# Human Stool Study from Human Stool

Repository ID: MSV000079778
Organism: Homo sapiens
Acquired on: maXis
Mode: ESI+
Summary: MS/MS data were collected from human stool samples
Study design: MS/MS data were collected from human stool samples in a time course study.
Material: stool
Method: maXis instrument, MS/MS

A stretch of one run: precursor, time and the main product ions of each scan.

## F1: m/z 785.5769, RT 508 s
215.176 4
339.262 10
355.255 11
357.272 100
358.275 30
359.278 4
373.267 5
375.280 4

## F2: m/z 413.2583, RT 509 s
107.084 7
117.068 5
119.084 100
120.088 10
133.063 6
135.078 12
147.112 4
357.272 7
413.257 30

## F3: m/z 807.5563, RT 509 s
357.270 6
413.258 88
414.260 24
415.274 100
416.276 27
417.279 4
433.282 17

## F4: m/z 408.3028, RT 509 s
121.101 17
135.119 23
145.098 30
149.128 18
159.111 19
161.130 47
163.144 18
175.146 25
185.126 23
189.159 21
195.136 22
215.175 25
221.148 42
229.153 20
243.203 19
247.166 25
337.245 53
355.256 71
356.254 20
357.270 100
358.276 31
373.270 18

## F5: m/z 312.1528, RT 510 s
95.080 6
103.054 19
112.074 11
115.052 10
131.046 44
135.042 9
138.090 11
141.067 93
142.070 15
159.046 6
161.056 21
164.103 5
169.061 100
170.065 20
187.069 8
197.057 35
197.086 5
198.062 9
199.070 27
200.076 6
227.067 56
228.070 11

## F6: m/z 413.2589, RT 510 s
107.084 13
117.071 5
119.084 100
120.087 5
133.063 6
135.077 16
413.257 18

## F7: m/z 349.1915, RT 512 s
121.101 11
123.043 50
124.046 10
132.062 10
145.066 13
149.058 33
149.134 11
150.068 11
163.068 21
170.094 10
172.015 11
173.034 11
179.105 12
179.134 19
187.102 11
189.125 11
216.113 10
248.203 12
288.250 12
292.205 11
329.992 13
349.190 100

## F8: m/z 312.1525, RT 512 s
103.055 9
112.074 7
115.052 8
131.046 25
138.086 6
141.067 69
142.070 6
159.037 5
161.054 6
169.062 100
170.065 14
197.055 19
199.071 20
227.065 41
228.066 10

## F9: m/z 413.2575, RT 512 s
107.084 12
119.084 100
120.086 5
135.077 16
413.257 12

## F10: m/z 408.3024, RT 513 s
107.085 27
121.097 18
131.088 21
135.115 36
147.114 31
149.130 17
201.161 21
213.158 21
219.128 18
221.139 23
243.168 21
245.181 21
247.166 20
249.178 21
265.127 20
275.191 16
285.216 17
319.233 26
337.244 43
355.257 74
357.270 100
406.319 16

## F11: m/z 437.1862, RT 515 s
97.028 5
101.067 5
122.020 7
123.116 6
124.075 6
126.067 6
155.065 9
159.114 9
163.147 5
181.162 5
191.109 6
192.949 7
242.952 7
248.162 8
273.103 5
277.129 5
299.253 34
303.115 12
303.155 9
361.150 7
435.167 7
437.185 100

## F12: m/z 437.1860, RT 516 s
119.086 13
121.101 9
133.065 10
137.134 9
141.057 8
151.146 12
155.047 8
155.069 9
215.121 9
225.218 9
243.048 8
247.170 9
254.278 8
255.202 9
268.258 23
285.238 8
299.251 100
300.255 23
303.116 15
365.666 8
435.167 12
437.186 85

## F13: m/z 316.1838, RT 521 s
112.074 8
112.108 8
117.994 8
131.045 16
135.042 100
136.045 26
146.063 8
159.080 10
160.117 8
161.060 10
168.135 18
183.072 9
187.074 10
188.074 13
194.151 12
201.115 8
213.087 11
219.057 7
229.065 8
231.097 8
257.132 8
285.107 9

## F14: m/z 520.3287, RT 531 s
87.861 5
104.108 13
105.110 7
125.000 15
144.191 5
171.069 5
184.071 100
185.075 18
187.072 5
241.193 5
261.144 6
302.983 5
319.040 5
323.215 5
341.225 6
350.088 7
427.297 5
437.183 10
502.329 10
503.321 14
517.336 6
520.332 9

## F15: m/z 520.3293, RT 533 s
104.106 22
105.111 10
119.085 5
120.085 5
145.096 7
148.073 5
166.062 5
184.070 100
185.071 10
199.172 5
205.145 6
261.139 5
324.151 6
339.222 5
341.241 5
382.183 5
395.322 5
407.087 5
409.372 5
446.267 7
517.331 6
520.327 20

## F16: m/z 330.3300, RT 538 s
102.095 7
105.068 7
106.081 12
109.100 8
120.085 7
147.119 13
149.040 7
153.127 12
183.074 11
197.092 19
199.115 8
200.087 8
211.110 11
225.123 9
233.075 9
243.136 9
257.183 8
258.853 7
286.180 13
303.252 7
312.320 18
330.332 100

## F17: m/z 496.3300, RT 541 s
105.069 8
119.085 8
120.019 9
124.997 12
139.079 8
150.136 11
152.882 8
161.092 8
161.135 8
165.089 16
171.154 8
184.070 100
185.078 14
194.993 8
207.164 10
217.090 10
243.232 7
296.157 8
330.658 8
377.135 9
453.296 8
457.282 8

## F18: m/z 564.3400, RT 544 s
109.115 16
124.082 17
131.085 15
133.084 26
175.146 16
180.113 15
232.136 16
269.300 15
275.051 15
285.169 17
289.160 26
327.140 15
333.183 17
395.125 15
437.173 15
466.282 16
544.356 15
561.401 17
561.804 16
561.833 18
562.347 16
564.336 100

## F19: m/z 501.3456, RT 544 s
107.048 15
121.099 25
133.095 26
135.081 14
152.069 20
173.095 13
189.159 15
215.168 13
246.972 13
292.226 13
306.105 13
315.175 13
339.216 18
381.040 14
382.188 15
421.290 15
485.334 13
498.368 13
498.809 18
499.323 22
499.365 16
501.346 100

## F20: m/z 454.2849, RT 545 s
95.086 5
98.983 5
107.085 4
109.101 8
119.083 7
133.100 6
135.116 4
155.011 8
165.162 4
187.146 5
189.162 5
201.158 9
216.060 4
239.230 9
282.275 19
283.269 8
313.267 100
313.332 5
314.273 24
315.271 4

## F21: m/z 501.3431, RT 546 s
125.000 10
152.116 10
161.001 10
161.132 10
163.152 11
185.986 10
187.106 11
188.087 11
191.068 13
217.126 10
224.164 11
337.262 11
358.149 10
364.181 12
383.173 13
428.189 10
459.657 11
498.791 10
499.318 13
499.362 24
499.420 10
501.345 100

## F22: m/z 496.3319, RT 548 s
104.106 15
124.998 8
165.089 7
184.070 100
185.074 4
313.269 6
478.317 7
496.334 12

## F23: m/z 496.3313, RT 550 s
104.106 21
124.997 8
184.071 100
185.074 9
313.271 6
478.319 5
496.332 13

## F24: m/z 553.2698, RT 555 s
155.014 7
159.063 7
174.110 9
205.116 11
214.093 7
242.064 7
245.127 7
293.212 8
312.115 7
313.259 7
354.113 7
378.978 9
379.160 18
407.047 7
452.227 18
453.225 9
494.289 10
496.272 8
509.270 8
525.276 20
535.284 10
553.270 100

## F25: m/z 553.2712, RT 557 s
88.087 12
165.118 13
175.122 14
184.070 13
195.075 12
259.817 13
267.131 12
279.131 18
358.345 13
359.160 12
361.184 14
379.161 14
380.178 16
407.183 17
452.221 12
453.227 13
479.245 13
483.299 12
509.288 12
525.276 13
551.320 13
553.270 100

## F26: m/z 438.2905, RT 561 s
98.984 7
140.897 5
150.096 7
155.012 8
155.070 6
159.114 7
169.124 9
172.979 5
189.164 8
201.159 11
208.112 5
228.948 5
247.234 5
266.280 100
267.284 18
284.289 27
285.292 10
286.290 5
299.137 5
364.255 6
420.281 10
438.287 10

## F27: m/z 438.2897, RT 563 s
109.099 9
111.121 6
147.115 6
153.086 6
155.012 9
155.069 9
191.105 9
194.078 6
199.141 6
215.178 9
225.154 7
231.128 6
266.279 100
267.283 33
268.285 7
284.291 35
285.294 7
313.201 8
345.194 8
364.254 10
420.286 8
438.296 12

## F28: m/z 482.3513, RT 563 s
49.901 12
104.106 100
123.111 11
124.998 25
155.008 18
160.037 9
165.089 39
166.085 20
168.871 10
177.088 10
181.023 14
183.942 10
184.070 68
186.029 11
215.173 10
217.123 11
290.695 10
308.286 11
308.994 10
339.283 28
423.214 10
482.350 40

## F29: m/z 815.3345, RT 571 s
95.999 8
155.068 12
184.071 8
333.113 8
351.250 8
358.138 8
363.226 9
380.110 9
480.336 11
533.248 100
533.308 10
534.252 38
535.255 16
536.252 10
561.222 10
615.413 8
705.286 12
706.281 11
717.326 8
723.294 23
812.518 8
815.334 90

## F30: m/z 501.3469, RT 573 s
107.087 6
131.080 3
146.980 4
153.089 3
157.121 3
166.154 3
175.153 3
185.130 4
219.172 3
250.108 4
256.976 3
313.263 3
331.157 3
339.019 4
347.134 3
393.991 3
408.171 3
413.228 5
443.818 3
470.360 4
499.366 10
501.345 100

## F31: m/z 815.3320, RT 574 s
129.105 9
184.063 12
217.199 9
220.150 10
225.055 9
247.175 8
327.164 11
341.194 14
366.134 11
409.235 9
417.110 9
449.144 9
531.736 12
533.242 100
534.250 28
534.380 10
535.261 19
536.252 10
552.522 14
596.808 9
723.288 20
815.336 55

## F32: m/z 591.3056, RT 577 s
126.091 6
141.121 6
151.073 6
178.168 6
180.100 48
181.099 6
271.138 7
276.124 6
281.120 6
293.202 26
294.206 10
299.132 100
300.134 12
301.148 22
303.360 6
317.201 7
321.244 6
323.192 8
406.309 6
418.488 7
471.270 6
589.400 7

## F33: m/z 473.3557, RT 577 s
109.099 33
119.084 24
121.100 43
135.114 39
145.099 31
147.112 36
149.130 23
165.090 28
169.116 27
175.146 23
177.161 28
187.148 26
189.161 64
191.178 36
201.161 37
203.177 100
205.154 77
207.170 23
299.249 25
437.326 29
455.337 24
471.344 80

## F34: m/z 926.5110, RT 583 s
183.144 30
203.133 28
274.080 31
329.183 25
343.141 48
344.138 29
371.131 59
373.130 23
395.258 22
439.199 23
455.295 25
456.222 24
484.213 100
485.216 29
513.311 35
570.310 25
584.327 26
597.296 59
646.313 23
653.396 28
668.338 29
739.363 41

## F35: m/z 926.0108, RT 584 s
143.114 26
171.109 25
203.135 19
211.140 21
242.147 21
274.078 18
313.182 20
313.272 21
371.130 75
456.226 24
457.225 21
484.213 100
485.219 21
492.281 23
496.276 19
582.298 22
597.295 35
598.298 19
668.335 37
739.368 31
740.363 20
810.408 22

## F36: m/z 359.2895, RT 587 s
93.069 21
95.086 22
107.085 39
109.100 50
121.100 54
123.114 17
133.099 27
135.115 100
136.117 17
147.115 21
149.130 85
161.130 20
163.146 52
177.159 20
181.118 17
187.143 17
189.162 19
195.135 26
203.176 22
209.149 23
249.183 25
359.289 38

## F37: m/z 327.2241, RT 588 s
80.100 10
95.090 10
97.011 11
98.976 11
104.061 11
121.011 11
133.099 23
146.098 10
149.128 9
151.071 11
153.951 12
183.143 10
187.147 9
188.156 10
199.112 10
203.167 11
230.112 9
237.093 10
265.180 11
283.171 10
325.201 24
327.225 100

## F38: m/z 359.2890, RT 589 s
95.086 32
107.085 42
109.100 43
119.084 17
121.100 55
123.116 17
133.099 27
135.115 100
147.115 34
149.131 79
150.132 16
151.109 21
159.115 19
161.129 29
163.145 41
175.146 18
177.125 22
177.161 29
181.119 23
189.161 29
195.135 21
359.288 42

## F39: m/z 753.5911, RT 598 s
135.115 9
149.131 12
163.146 11
177.161 8
181.119 5
195.135 13
205.155 5
209.150 8
223.165 5
235.166 5
245.222 5
249.180 9
263.195 9
323.268 14
341.278 19
342.281 5
359.289 100
360.292 28
361.296 4

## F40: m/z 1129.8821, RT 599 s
341.278 11
359.290 100
360.292 23

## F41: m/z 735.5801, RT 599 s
109.100 8
135.114 16
149.130 15
163.146 15
177.160 9
181.119 6
187.143 6
195.135 18
203.177 6
205.157 7
209.151 15
219.169 6
223.165 7
235.165 6
245.221 7
249.179 17
263.195 11
323.268 27
341.278 23
342.282 7
359.288 100
360.292 31

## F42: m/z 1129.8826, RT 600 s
323.267 4
341.279 13
359.290 100
360.292 21

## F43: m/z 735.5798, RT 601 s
109.100 7
135.115 14
149.130 17
163.145 20
177.161 10
181.120 11
195.134 13
203.175 6
209.150 12
223.166 11
231.208 9
237.182 9
245.223 10
246.223 6
249.179 13
263.194 9
323.267 25
324.273 10
341.279 24
342.283 8
359.288 100
360.292 35

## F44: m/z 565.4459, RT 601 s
107.084 13
109.099 11
121.101 15
135.115 24
149.130 34
163.147 15
175.143 9
177.160 18
181.120 19
189.159 16
191.178 11
195.134 26
209.150 15
223.167 10
249.180 18
263.195 17
323.267 20
324.272 10
341.277 24
342.283 9
359.288 100
360.292 30

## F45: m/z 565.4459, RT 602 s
95.085 10
107.084 12
121.098 22
135.115 23
149.130 35
151.110 11
153.090 9
163.146 26
177.160 20
181.118 13
195.136 24
196.141 10
209.150 16
231.206 14
237.184 9
249.180 16
263.196 9
323.266 28
341.276 27
342.291 10
359.288 100
360.290 32

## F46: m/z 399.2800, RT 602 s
95.085 32
107.085 54
109.101 46
121.100 51
135.115 100
147.115 32
149.130 87
159.114 30
161.130 34
163.145 60
175.145 28
177.161 30
187.145 29
189.162 27
195.134 32
201.160 32
227.176 35
263.196 33
323.269 87
324.271 40
359.289 92
360.291 27

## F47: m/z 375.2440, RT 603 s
91.050 8
130.078 10
135.117 8
137.131 9
149.132 10
150.129 8
159.119 13
173.130 13
175.162 8
177.127 12
187.145 17
222.229 8
227.176 12
234.136 8
242.126 8
323.272 8
335.186 9
355.251 11
357.234 8
359.288 12
359.332 8
375.246 100

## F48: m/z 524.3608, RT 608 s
98.982 7
104.107 15
125.000 6
147.112 4
155.008 4
184.070 100
185.075 8
199.029 4
239.120 4
267.263 5
341.299 25
342.301 5
524.363 16

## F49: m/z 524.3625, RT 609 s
104.107 20
124.999 4
173.019 6
184.071 100
185.076 9
341.298 27
524.361 15

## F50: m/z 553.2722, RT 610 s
259.167 2
327.224 2
409.232 3
421.195 2
423.202 2
437.263 2
453.143 2
453.262 4
454.256 2
465.223 3
466.225 2
482.256 2
509.245 14
510.255 4
511.249 2
525.273 8
526.271 2
535.260 3
536.265 2
551.255 3
551.346 23
553.272 100

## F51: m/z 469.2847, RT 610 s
98.983 25
109.102 9
121.867 9
133.101 8
146.082 9
149.136 10
155.008 100
159.113 14
164.108 8
173.016 13
207.127 8
229.043 12
249.138 10
297.262 9
299.249 12
343.213 9
352.290 8
373.174 10
397.266 14
409.286 9
431.213 10
449.223 8

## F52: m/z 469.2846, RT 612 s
98.985 36
121.096 7
154.966 8
155.009 100
162.136 9
173.017 21
173.126 13
193.165 8
207.173 10
229.042 11
306.084 8
309.187 7
323.204 7
357.165 8
373.173 10
410.834 7
429.193 14
431.196 12
432.230 11
447.210 38
449.249 9
467.263 8

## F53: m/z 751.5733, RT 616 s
135.115 8
147.115 5
149.132 6
161.131 9
163.145 5
175.145 7
195.135 6
229.155 5
321.252 6
339.263 32
340.266 10
341.276 4
357.273 100
358.276 31
359.287 18
375.283 22
376.287 6

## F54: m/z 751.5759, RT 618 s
135.115 8
147.113 5
149.130 8
161.130 12
163.145 7
175.145 6
189.160 4
195.135 7
229.156 4
249.178 5
321.252 6
323.267 4
339.262 27
340.265 10
341.277 7
357.273 100
358.276 27
359.287 24
360.292 5
375.283 22
376.285 6

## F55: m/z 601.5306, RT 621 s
121.100 8
135.116 15
139.110 13
149.131 17
153.125 17
163.146 14
167.141 14
171.135 9
177.161 13
181.156 12
185.151 9
191.177 10
195.171 11
199.166 9
209.187 9
213.181 8
247.239 59
248.241 11
265.249 90
266.252 15
283.260 100
284.262 18

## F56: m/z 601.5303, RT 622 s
121.100 7
135.115 15
139.110 14
149.131 16
153.125 17
163.146 15
167.140 13
171.135 8
177.161 12
181.156 13
185.151 9
191.177 9
195.171 11
199.166 9
209.186 8
213.181 8
247.238 53
248.241 11
265.249 91
266.252 16
283.259 100
284.262 17

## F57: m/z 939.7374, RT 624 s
339.214 18
340.217 5
357.225 39
358.229 6
375.234 16
376.239 5
639.477 100
640.480 43
641.482 13

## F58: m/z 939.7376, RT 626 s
339.214 22
340.217 6
357.226 40
358.228 7
375.236 15
376.237 4
639.478 100
640.479 41
641.481 11

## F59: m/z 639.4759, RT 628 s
262.181 5
311.180 7
313.264 6
321.203 31
323.208 6
323.246 11
324.247 6
327.224 5
337.195 7
339.215 100
340.218 19
341.169 7
341.201 6
342.196 5
343.219 12
357.225 97
358.227 32
359.226 5
375.234 36
376.239 14
637.357 6
639.477 32

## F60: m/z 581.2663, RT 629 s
508.235 9
537.277 100
538.281 41
539.283 11
